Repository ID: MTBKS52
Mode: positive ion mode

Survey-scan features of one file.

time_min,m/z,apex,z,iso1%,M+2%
7.67,133.100,1.7e1,-,-,-
7.68,135.115,2.4e1,-,-,-
7.68,139.988,2.0e1,-,-,-
7.69,145.940,1.9e1,-,-,-
7.69,297.097,1.2e1,-,-,-
7.70,224.032,1.1e1,-,-,-
7.71,112.015,5.5e1,-,-,-
7.71,171.996,2.7e1,-,-,-
7.72,258.886,1.3e1,-,-,-
7.74,169.980,2.6e1,-,-,-
7.75,100.508,2.5e1,-,-,-
7.78,171.992,2.1e1,-,-,-
7.80,145.928,1.6e1,-,-,-
7.81,110.018,3.9e1,-,-,-
7.82,149.953,1.6e1,-,-,-
7.84,156.967,2.1e1,-,-,-
7.84,112.956,1.9e1,-,-,-
7.85,154.990,3.1e1,-,-,-
7.86,111.519,2.0e1,-,-,-
7.86,145.955,1.6e1,-,-,-
7.86,172.981,1.3e1,-,-,-
7.87,140.996,1.1e1,-,-,-
7.89,139.984,3.0e1,-,-,-
7.89,143.957,2.3e1,-,-,-
7.89,236.942,1.1e1,-,-,-
7.90,145.928,2.3e1,-,-,-
7.91,115.966,3.8e1,-,-,-
7.91,169.976,2.8e1,-,-,-
7.91,638.243,1.9e1,-,-,-
7.91,550.293,1.4e1,1,36,-
7.91,549.305,5.7e1,-,-,-
7.92,241.882,2.3e1,-,-,-
7.92,165.980,1.1e1,-,-,-
7.92,117.933,1.0e1,-,-,-
7.95,303.874,1.2e1,-,-,-
7.96,171.991,2.3e1,-,-,-
7.96,126.955,1.3e1,-,-,-
7.97,159.965,2.4e1,-,-,-
7.98,110.018,4.3e1,-,-,-
8.00,137.987,1.4e1,-,-,-
8.06,111.983,3.4e1,-,-,-
8.07,111.984,3.6e1,-,-,-
8.09,112.958,2.1e1,-,-,-
8.10,241.887,3.2e1,-,-,-
8.10,113.014,1.3e1,-,-,-
8.11,139.988,3.5e1,-,-,-
8.12,142.963,1.2e1,-,-,-
8.14,140.996,1.2e1,-,-,-
8.17,114.970,1.6e1,-,-,-
8.18,143.960,2.6e1,-,-,-
8.19,111.982,3.7e1,-,-,-
8.20,159.962,2.2e1,-,-,-
8.20,113.016,1.2e1,-,-,-
8.21,182.976,3.1e1,-,-,-
8.21,100.507,3.0e1,-,-,-
8.21,241.881,2.4e1,-,-,-
8.24,154.994,2.4e1,-,-,-
8.24,156.970,2.3e1,-,-,-
8.25,184.982,2.1e1,-,-,-
8.25,157.999,1.5e1,-,-,-
8.26,112.518,1.3e1,-,-,-
8.27,303.889,1.9e1,-,-,-
8.31,112.953,1.2e1,-,-,-
8.32,243.884,1.0e1,-,-,-
8.33,169.978,2.8e1,-,-,-
8.35,145.927,2.1e1,-,-,-
8.35,126.963,1.4e1,-,-,-
8.36,156.965,2.3e1,-,-,-
8.37,114.970,1.6e1,-,-,-
8.38,241.882,2.9e1,-,-,-
8.38,112.515,1.1e1,-,-,-
8.39,258.889,2.1e1,-,-,-
8.42,115.968,2.6e1,-,-,-
8.43,184.984,3.1e1,-,-,-
8.43,143.956,2.2e1,-,-,-
8.43,158.001,1.2e1,-,-,-
8.44,145.935,2.5e1,-,-,-
8.46,111.986,3.9e1,-,-,-
8.46,303.882,1.7e1,-,-,-
8.47,182.959,1.4e1,-,-,-
8.50,100.510,2.6e1,-,-,-
8.50,265.107,1.7e1,-,-,-
8.51,113.015,1.3e1,-,-,-
8.52,111.519,2.3e1,-,-,-
8.52,275.890,1.1e1,-,-,-
8.53,241.887,3.4e1,-,-,-
8.53,112.517,1.4e1,-,-,-
8.55,112.959,2.0e1,-,-,-
8.57,143.954,2.3e1,-,-,-
8.57,165.988,1.1e1,-,-,-
8.62,156.962,1.4e1,-,-,-
8.62,113.010,1.3e1,-,-,-
8.63,110.018,4.3e1,-,-,-
8.64,169.979,3.0e1,-,-,-
8.68,114.970,2.2e1,-,-,-
8.68,184.989,1.9e1,-,-,-
8.68,113.015,1.3e1,-,-,-
8.69,258.883,2.4e1,-,-,-
8.70,159.966,2.4e1,-,-,-
8.70,176.971,1.1e1,-,-,-
8.71,100.507,3.0e1,-,-,-
8.71,100.011,1.0e1,-,-,-
8.72,184.985,3.1e1,-,-,-
8.72,171.990,2.6e1,-,-,-
8.72,111.986,2.1e1,-,-,-
8.73,243.885,1.2e1,-,-,-
8.73,112.519,1.2e1,-,-,-
8.73,140.965,1.0e1,-,-,-
8.75,182.978,2.7e1,-,-,-
8.77,140.993,1.4e1,-,-,-
8.79,112.515,1.1e1,-,-,-
8.79,155.971,1.1e1,-,-,-
8.79,111.520,1.6e1,-,-,-
8.80,184.981,2.5e1,-,-,-
8.81,158.000,1.1e1,-,-,-
8.82,143.961,3.0e1,-,-,-
8.84,101.072,1.2e1,-,-,-
8.86,112.516,1.3e1,-,-,-
8.86,113.017,1.3e1,-,-,-
8.87,111.985,3.1e1,-,-,-
8.87,145.929,2.0e1,-,-,-
8.88,258.893,2.5e1,1,20,-
8.88,159.960,2.1e1,-,-,-
8.89,139.989,3.2e1,-,-,-
8.89,117.959,1.5e1,-,-,-
8.90,184.988,2.7e1,-,-,-
8.90,156.966,1.4e1,-,-,-
8.91,154.990,2.8e1,-,-,-
8.91,111.980,2.6e1,-,-,-
8.92,199.986,1.1e1,-,-,-
8.93,100.012,1.1e1,-,-,-
8.94,241.882,3.1e1,-,-,-
8.95,171.990,2.5e1,-,-,-
8.95,159.967,2.2e1,-,-,-
8.97,111.520,2.6e1,-,-,-
8.98,114.971,1.8e1,-,-,-
9.00,139.986,3.6e1,-,-,-
9.00,112.958,2.7e1,-,-,-
9.01,154.985,2.6e1,-,-,-
9.01,112.514,1.1e1,-,-,-
9.01,425.139,1.9e1,-,-,-
9.02,486.105,3.8e1,-,-,-
9.03,795.339,2.5e1,-,-,-
9.04,790.373,3.2e1,-,-,-
9.04,165.986,1.7e1,-,-,-
9.05,404.207,6.6e1,-,-,-
9.05,466.222,6.0e1,-,-,-
9.05,121.066,5.3e1,-,-,-
9.05,267.124,5.2e1,-,-,-
9.05,281.100,2.4e1,-,-,-
9.05,101.073,1.3e1,-,-,-
9.05,796.328,1.1e1,-,-,-
9.06,100.508,3.6e1,-,-,-
9.06,115.967,3.0e1,-,-,-
9.06,268.131,1.1e1,-,-,-
9.07,172.979,1.2e1,-,-,-
9.09,389.187,3.0e1,-,-,-
9.10,419.226,6.2e1,-,-,-
9.10,159.967,2.1e1,-,-,-
9.11,420.236,1.2e1,-,-,-
9.11,126.963,1.1e1,-,-,-
9.12,112.520,1.3e1,-,-,-
9.13,425.143,1.9e1,-,-,-
9.14,141.959,6.1e1,-,-,-
9.15,258.891,2.4e1,-,-,-
9.16,141.961,6.5e1,-,-,-
9.16,113.016,1.2e1,-,-,-
9.18,154.991,2.7e1,-,-,-
9.18,145.929,1.6e1,-,-,-
9.19,139.986,3.1e1,-,-,-
9.21,140.995,1.9e1,-,-,-
9.22,184.984,3.2e1,-,-,-
9.24,410.169,3.8e1,-,-,-
9.24,281.100,2.0e1,-,-,-
9.24,425.127,1.5e1,-,-,-
9.24,117.961,1.4e1,-,-,-
9.25,159.964,2.2e1,-,-,-
9.25,153.983,1.4e1,-,-,-
9.28,139.988,3.5e1,-,-,-
9.28,100.013,1.0e1,-,-,-
9.29,110.018,4.7e1,-,-,-
9.29,243.885,1.3e1,-,-,-
9.30,143.958,2.9e1,-,-,-
9.30,113.014,1.2e1,-,-,-
9.33,171.992,2.3e1,-,-,-
9.33,172.982,1.2e1,-,-,-
9.33,101.069,1.1e1,-,-,-
9.36,158.000,1.3e1,-,-,-
9.37,241.887,4.2e1,-,-,-
9.37,111.522,2.2e1,-,-,-
9.37,102.024,1.1e1,-,-,-
9.38,169.978,2.5e1,-,-,-
9.38,147.963,1.1e1,-,-,-
9.39,111.980,2.9e1,-,-,-
9.39,258.885,1.8e1,-,-,-
9.40,111.983,3.9e1,-,-,-
9.40,243.880,1.2e1,-,-,-
9.42,184.980,3.4e1,-,-,-
9.42,112.516,1.9e1,-,-,-
9.43,145.930,2.1e1,-,-,-
9.45,169.974,2.1e1,-,-,-
9.45,154.989,2.4e1,-,-,-
9.47,171.995,2.5e1,-,-,-
9.50,115.965,3.4e1,-,-,-
9.50,114.971,2.1e1,-,-,-
9.51,241.886,3.1e1,-,-,-
9.51,111.520,2.7e1,-,-,-
9.51,159.967,2.4e1,-,-,-
9.52,112.959,3.2e1,-,-,-
9.52,169.978,2.7e1,-,-,-
9.53,112.518,1.5e1,-,-,-
9.54,117.960,1.3e1,-,-,-
9.54,101.071,1.3e1,-,-,-
9.57,113.013,1.5e1,-,-,-
9.59,169.976,2.4e1,-,-,-
9.59,117.957,1.8e1,-,-,-
9.60,139.989,3.5e1,-,-,-
9.60,143.961,2.8e1,-,-,-
9.60,112.515,1.5e1,-,-,-
9.60,158.003,1.2e1,-,-,-
9.60,142.962,1.1e1,-,-,-
9.61,112.521,1.5e1,-,-,-
9.61,159.962,1.9e1,-,-,-
9.61,100.011,1.2e1,-,-,-
9.62,126.961,1.4e1,-,-,-
9.63,172.973,1.2e1,-,-,-
9.64,171.993,1.2e1,-,-,-
9.65,113.014,1.6e1,-,-,-
9.66,275.885,1.3e1,-,-,-
9.67,140.994,1.8e1,-,-,-
9.67,165.983,1.1e1,-,-,-
9.67,184.982,3.0e1,-,-,-
9.67,117.934,1.2e1,-,-,-
9.68,258.888,1.8e1,-,-,-
9.68,145.927,1.8e1,-,-,-
9.69,112.961,2.6e1,-,-,-
9.71,154.990,2.7e1,-,-,-
9.72,101.071,1.1e1,-,-,-
9.73,112.956,1.8e1,-,-,-
9.73,303.884,1.6e1,-,-,-
9.74,112.518,1.9e1,-,-,-
9.74,243.877,1.2e1,-,-,-
9.75,139.985,4.9e1,-,-,-
9.76,143.963,2.6e1,-,-,-
9.77,159.966,2.0e1,-,-,-
9.78,139.990,3.5e1,-,-,-
9.79,241.883,3.6e1,-,-,-
9.79,111.983,3.5e1,-,-,-
9.79,100.011,1.0e1,-,-,-
9.81,183.082,2.4e1,-,-,-
9.82,184.981,3.5e1,-,-,-
9.82,172.974,1.3e1,-,-,-
9.83,171.992,1.9e1,-,-,-
9.83,114.970,1.7e1,-,-,-
9.85,140.993,2.0e1,-,-,-
9.88,183.080,2.3e1,-,-,-
9.88,139.991,4.3e1,-,-,-
9.89,115.968,2.8e1,-,-,-
9.89,114.071,1.0e1,-,-,-
9.91,112.960,1.7e1,-,-,-
9.92,143.960,2.7e1,-,-,-
9.94,113.016,1.5e1,-,-,-
9.94,100.508,4.4e1,-,-,-
9.96,141.958,6.2e1,-,-,-
9.96,416.219,1.2e1,-,-,-
9.97,111.521,3.1e1,-,-,-
9.98,114.973,1.3e1,-,-,-
9.99,125.971,1.0e1,-,-,-
9.99,183.078,1.7e1,-,-,-
10.00,182.981,2.6e1,-,-,-
10.01,114.969,1.5e1,-,-,-
10.03,139.988,4.4e1,-,-,-
10.03,258.883,2.2e1,-,-,-
10.03,142.963,1.4e1,-,-,-
10.04,303.888,2.0e1,-,-,-
10.06,154.991,3.0e1,-,-,-
10.07,112.520,1.7e1,-,-,-
10.08,337.241,2.8e1,-,-,-
10.08,165.983,2.0e1,-,-,-
10.08,282.905,1.2e1,-,-,-
10.08,416.220,1.0e1,-,-,-
10.09,182.979,3.1e1,-,-,-
10.09,169.977,2.0e1,-,-,-
10.10,184.982,3.5e1,-,-,-
10.10,145.957,1.4e1,-,-,-
10.10,242.883,1.1e1,-,-,-
10.10,446.248,2.3e1,-,-,-
10.10,142.993,1.1e1,-,-,-
10.12,110.017,4.8e1,-,-,-
10.12,159.965,1.8e1,-,-,-
10.13,154.987,3.1e1,-,-,-
10.14,143.959,3.9e1,-,-,-
10.14,111.984,2.7e1,-,-,-
10.15,115.963,2.7e1,-,-,-
10.16,165.981,1.5e1,-,-,-
10.17,117.959,1.4e1,-,-,-
10.18,115.967,3.2e1,-,-,-
10.19,337.234,5.0e1,-,-,-
10.20,730.283,4.6e1,-,-,-
10.21,111.519,3.1e1,-,-,-
10.21,701.361,1.1e1,-,-,-
10.21,677.375,1.1e1,-,-,-
10.21,223.988,1.1e1,-,-,-
10.22,159.968,1.9e1,-,-,-
10.22,367.648,1.3e1,-,-,-
10.23,700.367,3.3e1,-,-,-
10.24,140.996,2.3e1,-,-,-
10.25,156.964,1.8e1,-,-,-
10.27,258.883,2.5e1,-,-,-
10.30,337.237,3.7e1,-,-,-
10.30,381.252,3.0e1,-,-,-
10.30,115.963,2.4e1,-,-,-
10.30,390.321,1.6e1,-,-,-
10.31,100.011,1.4e1,-,-,-
10.31,135.116,1.1e1,-,-,-
10.32,243.894,1.5e1,-,-,-
10.32,114.967,1.1e1,-,-,-
10.32,117.961,1.6e1,-,-,-
10.32,165.987,1.6e1,-,-,-
10.33,367.154,3.0e1,-,-,-
10.33,101.069,1.3e1,-,-,-
10.33,142.961,1.3e1,-,-,-
10.34,701.374,1.2e1,-,-,-
10.35,143.964,3.8e1,-,-,-
10.35,303.887,2.2e1,-,-,-
10.35,145.924,1.3e1,-,-,-
10.36,182.977,4.1e1,-,-,-
10.36,730.287,3.4e1,-,-,-
10.36,354.266,1.7e1,-,-,-
10.37,497.317,2.8e1,-,-,-
10.38,115.964,2.7e1,-,-,-
10.38,113.015,1.9e1,-,-,-
10.40,184.985,4.8e1,-,-,-
10.40,282.914,1.3e1,-,-,-
10.40,140.964,1.1e1,-,-,-
10.41,660.369,1.1e1,-,-,-
10.42,128.952,6.5e1,-,-,-
10.42,241.888,4.2e1,-,-,-
10.42,337.232,2.2e1,-,-,-
10.43,112.515,1.5e1,-,-,-
10.43,154.994,2.7e1,-,-,-
10.44,143.958,3.7e1,-,-,-
10.44,199.982,1.2e1,-,-,-
10.45,366.152,2.1e1,-,-,-
10.45,169.980,1.8e1,-,-,-
10.47,368.142,2.0e1,-,-,-
10.47,677.367,1.8e1,-,-,-
10.48,367.140,4.4e1,-,-,-
10.48,497.308,2.9e1,-,-,-
10.48,659.369,2.8e1,-,-,-
10.48,159.970,1.5e1,-,-,-
10.48,366.648,1.5e1,-,-,-
10.48,101.067,1.2e1,-,-,-
10.49,182.978,3.2e1,-,-,-
10.49,100.012,1.5e1,-,-,-
10.50,115.963,3.0e1,-,-,-
10.52,112.961,2.2e1,-,-,-
10.54,335.258,3.1e1,-,-,-
10.54,169.974,2.0e1,-,-,-
10.54,303.880,1.7e1,-,-,-
10.54,258.892,1.5e1,-,-,-
10.55,112.518,2.2e1,-,-,-
10.56,184.987,4.4e1,-,-,-
10.58,700.350,2.6e1,-,-,-
10.59,112.514,1.9e1,-,-,-
10.60,125.976,1.5e1,-,-,-
10.61,694.409,3.2e1,-,-,-
10.61,154.988,2.6e1,-,-,-
10.61,617.253,1.1e1,-,-,-
10.63,110.018,5.0e1,-,-,-
10.63,115.966,3.6e1,-,-,-
10.63,149.950,1.2e1,-,-,-
10.64,184.984,3.9e1,-,-,-
10.64,145.934,1.8e1,-,-,-
10.64,114.975,1.1e1,-,-,-
10.65,101.073,1.1e1,-,-,-
10.65,353.270,6.4e1,-,-,-
10.65,241.883,3.6e1,-,-,-
10.68,335.268,2.1e1,-,-,-
10.68,731.284,2.0e1,-,-,-
10.70,114.964,1.0e1,-,-,-
10.71,140.992,2.9e1,-,-,-
10.71,154.991,2.8e1,-,-,-
10.71,171.993,1.4e1,-,-,-
10.71,695.408,1.1e1,-,-,-
10.72,699.350,5.5e1,-,-,-
10.73,519.333,3.8e1,-,-,-
10.73,367.142,2.4e1,-,-,-
10.74,159.971,2.0e1,-,-,-
10.74,169.974,1.5e1,-,-,-
10.76,100.008,2.0e1,-,-,-
10.76,199.986,1.1e1,-,-,-
10.77,142.987,1.7e1,-,-,-
10.77,112.960,1.4e1,-,-,-
10.78,519.325,3.6e1,-,-,-
10.78,145.928,1.2e1,-,-,-
10.82,282.907,1.2e1,-,-,-
10.83,113.016,2.0e1,-,-,-
10.84,115.965,3.5e1,-,-,-
10.84,169.980,2.2e1,-,-,-
